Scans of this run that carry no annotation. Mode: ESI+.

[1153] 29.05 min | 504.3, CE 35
strong (>30%): 486.2 389.3 281.2
medium (5-30%): 487.3 282.1 175.1 494.3 458.0 485.3 468.1 495.6 416.2 460.5 345.3 357.1 368.1 484.0 444.3 469.2 419.2 390.2 443.6
weak (<5%): 340.8 442.4 342.0 288.2 459.6 441.2

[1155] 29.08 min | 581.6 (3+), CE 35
strong (>30%): 734.7
medium (5-30%): 685.1 373.3 504.4 998.5 620.5 556.2 533.0 676.1 564.2 919.6 820.5 276.2 389.2
weak (<5%): 563.2 999.5 375.3 632.4 611.4 374.0 572.1 342.2 231.2 821.6 745.6 505.5 920.7 725.5

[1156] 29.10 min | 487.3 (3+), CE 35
strong (>30%): 519.4 747.5 390.3 584.3 468.7 471.5 278.7 414.9
medium (5-30%): 457.5 673.8 876.5 397.3 357.2 828.5 632.4 713.4 469.4 438.9 316.6 204.1 536.0 470.2 520.5 292.6 371.3 374.3 358.0 748.6

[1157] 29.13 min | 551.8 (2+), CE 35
strong (>30%): 518.3 585.5 527.7 543.1 534.1 742.3 744.5 533.0 847.7
medium (5-30%): 586.4 519.4 531.1 472.4 359.2 239.2 342.3 542.1 436.9 745.6 631.4 928.6 515.2 790.8 848.7 505.0 620.6 513.1 493.7

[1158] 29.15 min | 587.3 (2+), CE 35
strong (>30%): 428.9 856.6 361.2 813.4
medium (5-30%): 569.1 510.5 759.5 496.4 857.7 571.6 318.2 569.9 814.4 607.4 551.0 568.3 540.9 567.0
weak (<5%): 577.1 570.6 1019.7 362.2 577.9 528.2 380.3 760.5 524.0 529.1

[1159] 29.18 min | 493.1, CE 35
strong (>30%): 475.2 474.4 483.5
medium (5-30%): 404.1 447.3 484.3 472.9 258.1 457.1 432.2 433.0 482.4 405.1 379.2 429.0 444.6 446.2 423.1 462.8 469.8 450.4 377.1 431.5 448.4 464.2 403.1 361.2 471.5

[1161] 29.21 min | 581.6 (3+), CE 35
strong (>30%): 734.5 735.2
medium (5-30%): 504.4 373.2 684.9 685.7 998.5 532.9 676.2 564.1 620.6 556.1 389.3 276.1 374.0 999.5 563.2 611.6 505.4 375.3 632.6
weak (<5%): 633.5 536.1 820.6 572.3 919.7 357.4 547.2

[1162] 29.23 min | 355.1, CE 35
strong (>30%): 267.0
medium (5-30%): 284.9 337.0
weak (<5%): 339.2 338.4 327.2 269.2 336.2

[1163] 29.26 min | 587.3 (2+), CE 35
strong (>30%): 428.9 856.6 361.2 813.4
medium (5-30%): 510.4 496.3 759.5 857.6 569.1 570.1 318.1 568.4 571.7 814.6 362.4 1019.7 577.5
weak (<5%): 607.5 387.3 541.2 528.2 290.3 551.1 578.6 527.2 795.4 476.3 415.1

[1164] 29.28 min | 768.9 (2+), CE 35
strong (>30%): 1146.6 573.8 751.1 750.2 720.5 647.5 759.2
medium (5-30%): 746.3 934.5 653.9 833.4 722.1 737.0 606.4 532.9 760.2 1049.6 738.0 655.0 564.8 748.1 1273.7 662.1 708.2 565.5 732.1 742.7 753.2

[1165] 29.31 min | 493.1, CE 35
strong (>30%): 475.2 474.2 476.1 483.0 258.1
medium (5-30%): 483.8 404.2 447.2 432.1 457.2 456.4 448.1 405.2 434.0 464.5 403.1 433.1 450.1 472.2 429.1 449.1 377.3 398.9 446.1 473.1 412.1 484.6 470.4

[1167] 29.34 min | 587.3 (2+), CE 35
strong (>30%): 428.9 856.5 361.2 813.5
medium (5-30%): 510.4 759.5 857.6 569.1 496.3 814.4 568.4 318.2 570.1 571.7 415.3
weak (<5%): 551.0 1019.5 577.7 362.2 567.1 541.0 528.2 473.0 578.7 607.1 290.3 576.8 559.2

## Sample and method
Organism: Homo sapiens
Mass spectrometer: Thermo LTQ XL
Study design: In-gel proteomic characterization of pooled exercise-induced sweat to deepen coverage of the sweat protein content. Pooled sweat was separated on two SDS-PAGE gels with different loading (peptide-based vs protein-based), and gel slices were analysed.
Treatment: exercise on treadmill
Method: gel loaded with 2ug_Protein
Fraction: gel slice G
Material: sweat
This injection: chromatography: Reversed phase; Easy-Spray PepMap 50µm x 150µm, 100Å, 2µm
Project: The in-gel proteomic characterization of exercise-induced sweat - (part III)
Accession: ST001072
